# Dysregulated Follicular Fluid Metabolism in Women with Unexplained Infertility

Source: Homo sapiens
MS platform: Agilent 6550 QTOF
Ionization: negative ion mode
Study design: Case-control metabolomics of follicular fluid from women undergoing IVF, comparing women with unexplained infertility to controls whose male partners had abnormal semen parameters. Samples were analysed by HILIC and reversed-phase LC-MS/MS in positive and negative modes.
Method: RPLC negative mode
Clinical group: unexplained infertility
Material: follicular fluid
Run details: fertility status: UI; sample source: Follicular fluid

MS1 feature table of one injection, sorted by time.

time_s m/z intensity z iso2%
1006 240.9866 1.2e4 - -
1006 348.9887 1.2e4 - -
1006 264.9869 1.2e4 - -
1006 472.9925 1.2e4 - -
1006 338.9926 1.2e4 - -
1006 350.9912 1.2e4 - -
1006 208.9810 1.2e4 - -
1006 250.9908 1.2e4 - -
1006 436.9909 1.1e4 - -
1006 178.9892 1.1e4 - -
1006 408.9886 1.1e4 - -
1006 376.9872 1.1e4 - -
1006 154.9888 1.1e4 - -
1006 262.9900 1.1e4 - -
1006 362.9946 1.1e4 - -
1006 398.9888 1.1e4 - -
1006 330.9878 1.1e4 - -
1006 416.9926 1.1e4 - -
1006 450.9937 1.1e4 - -
1006 394.9891 1.1e4 - -
1006 162.9955 1.1e4 - -
1006 360.9894 1.1e4 - -
1006 430.9930 1.1e4 - -
1006 454.9952 1.1e4 - -
1006 224.9912 1.1e4 - -
1006 142.9889 1.1e4 - -
1006 504.9961 1.1e4 - -
1006 406.9911 1.1e4 - -
1006 366.9869 1.1e4 - -
1006 468.9926 1.0e4 - -
1006 294.9846 1.0e4 - -
1006 490.9892 1.0e4 - -
1006 456.9937 1.0e4 - -
1006 344.9879 1.0e4 - -
1006 500.9942 1.0e4 - -
1006 352.9860 1.0e4 - -
1006 412.9942 1.0e4 - -
1006 378.9848 1.0e4 - -
1006 270.9799 1.0e4 - -
1006 424.9888 1.0e4 - -
1006 522.9929 1.0e4 - -
1006 438.9946 9.9e3 - -
1006 334.9898 9.7e3 - -
1006 414.9930 9.6e3 - -
1006 200.9932 9.6e3 - -
1006 332.9907 9.6e3 - -
1006 382.9928 9.5e3 - -
1006 312.9904 9.5e3 - -
1006 550.9960 9.4e3 - -
1006 388.9930 9.4e3 - -
1006 434.9927 9.3e3 - -
1006 432.9963 9.3e3 - -
1006 168.9870 9.3e3 - -
1006 384.9899 9.3e3 - -
1006 186.9927 9.2e3 - -
1006 532.9991 9.2e3 - -
1006 364.9917 9.2e3 - -
1006 194.9851 9.1e3 - -
1006 420.9950 9.1e3 - -
1006 482.9972 9.1e3 - -
1006 284.9911 9.1e3 - -
1006 274.9886 9.1e3 - -
1006 396.9920 9.0e3 - -
1006 410.9922 9.0e3 - -
1006 442.9938 8.9e3 - -
1006 484.9944 8.9e3 - -
1006 488.9956 8.7e3 - -
1006 252.9875 8.7e3 - -
1006 486.9979 8.6e3 - -
1006 518.9958 8.6e3 - -
1006 244.9957 8.6e3 - -
1006 480.9958 8.6e3 - -
1006 452.9934 8.6e3 - -
1006 586.9995 8.5e3 - -
1006 512.9976 8.5e3 - -
1006 536.9996 8.5e3 - -
1006 604.9981 8.5e3 - -
1006 462.9964 8.4e3 - -
1006 530.9971 8.4e3 - -
1006 146.9840 8.4e3 - -
1006 466.9946 8.4e3 - -
1006 565.0007 8.4e3 - -
1006 402.9930 8.4e3 - -
1006 582.9986 8.3e3 - -
1006 296.9919 8.2e3 - -
1006 310.9863 8.2e3 - -
1006 510.9965 8.2e3 - -
1006 370.9926 8.2e3 - -
1006 474.9944 8.2e3 - -
1006 448.9943 8.1e3 - -
1006 540.9933 8.1e3 - -
1006 458.9925 8.0e3 - -
1006 572.9992 8.0e3 - -
1006 346.9915 8.0e3 - -
1006 554.9979 8.0e3 - -
1006 426.9882 7.9e3 - -
1006 460.9949 7.9e3 - -
1006 444.9963 7.9e3 - -
1006 506.9960 7.8e3 - -
1006 478.9966 7.8e3 - -
1006 446.9954 7.8e3 - -
1006 476.9972 7.8e3 - -
1006 260.9908 7.8e3 - -
1006 256.9882 7.7e3 - -
1006 214.9898 7.6e3 - -
1006 562.9994 7.6e3 - -
1006 496.9980 7.6e3 - -
1006 516.9977 7.5e3 - -
1006 580.9994 7.5e3 - -
1006 514.9995 7.3e3 - -
1006 548.9980 7.2e3 - -
1006 528.9976 7.2e3 - -
1006 198.9912 7.2e3 - -
1006 288.9940 7.0e3 - -
1006 520.9976 6.9e3 - -
1006 597.0017 6.9e3 - -
1006 397.1988 6.9e3 - -
1006 566.9986 6.9e3 - -
1006 615.0030 6.9e3 - -
1006 655.0021 6.9e3 - -
1006 697.0052 6.8e3 - -
1006 546.9993 6.6e3 - -
1006 593.0013 6.6e3 - -
1006 166.9897 6.6e3 - -
1006 182.9847 6.5e3 - -
1006 607.0013 6.5e3 - -
1006 623.0005 6.5e3 - -
1006 212.9929 6.4e3 - -
1006 591.0006 6.4e3 - -
1006 577.0016 6.3e3 - -
1006 629.0034 6.3e3 - -
1006 683.0059 6.2e3 - -
1006 663.0031 6.2e3 - -
1006 202.9901 6.2e3 - -
1006 538.9981 6.1e3 - -
1006 719.0053 6.1e3 - -
1006 589.0007 6.1e3 - -
1006 687.0038 6.0e3 - -
1006 558.9995 5.9e3 - -
1006 611.0027 5.9e3 - -
1010 197.8038 5.7e5 - -
1010 199.8006 2.8e5 - -
1010 153.8647 6.7e4 1 65
1010 201.7973 5.3e4 - -
1010 174.8353 4.3e4 - -
1010 172.8383 4.0e4 - -
1010 134.8908 3.8e4 - -
1010 737.5253 3.2e4 1 37
1010 193.8108 2.6e4 - -
1010 747.5545 1.6e4 1 -
1010 136.8880 1.3e4 - -
1010 176.8321 1.3e4 - -
1010 198.8035 1.1e4 - -
1010 196.8066 8.6e3 - -
1010 157.8586 8.4e3 - -
1010 735.5103 6.1e3 - -
1013 195.8069 4.7e5 - -
1013 116.9250 5.5e4 - -
1013 115.9174 2.5e4 - -
1018 530.2948 4.1e5 1 31
1018 480.3026 3.2e5 1 3
1018 540.3231 3.0e5 1 5
1018 558.3236 1.3e5 1 29
1018 568.3533 8.7e4 1 5
1018 508.3330 7.3e4 1 5
1018 556.3056 5.9e4 1 -
1018 554.2937 4.9e4 1 -
1018 185.8707 3.8e4 - -
1018 566.3370 3.6e4 1 -
1018 564.3219 3.5e4 1 -
1018 504.3011 3.3e4 1 -
1018 506.3164 2.9e4 1 -
1018 221.8461 2.7e4 1 84
1018 578.2925 2.7e4 1 -
1018 187.8677 2.2e4 - -
1018 229.8770 2.2e4 - -
1018 588.3210 2.0e4 1 -
1018 528.2959 1.7e4 1 -
1018 580.2997 1.7e4 1 29
1018 588.2524 1.6e4 1 60
1018 231.8738 1.3e4 1 -
1018 255.2272 1.1e4 - -
1018 592.2911 1.1e4 1 -
1018 184.8739 1.1e4 - -
1018 228.8804 1.0e4 - -
1018 590.3353 9.1e3 - -
1018 598.2792 7.3e3 1 36
1018 225.8407 7.3e3 - -
1018 612.2519 6.7e3 - -
1018 230.8776 6.6e3 - -
1018 220.8498 6.5e3 - -
1018 186.8706 6.4e3 - -
1018 616.2801 6.2e3 - -
1018 141.8647 5.9e3 - -
1018 177.8403 5.9e3 - -
1052 142.9455 6.6e3 - -
1054 156.9512 8.3e3 - -
1054 174.9174 6.2e3 - -
1054 184.9460 6.2e3 - -
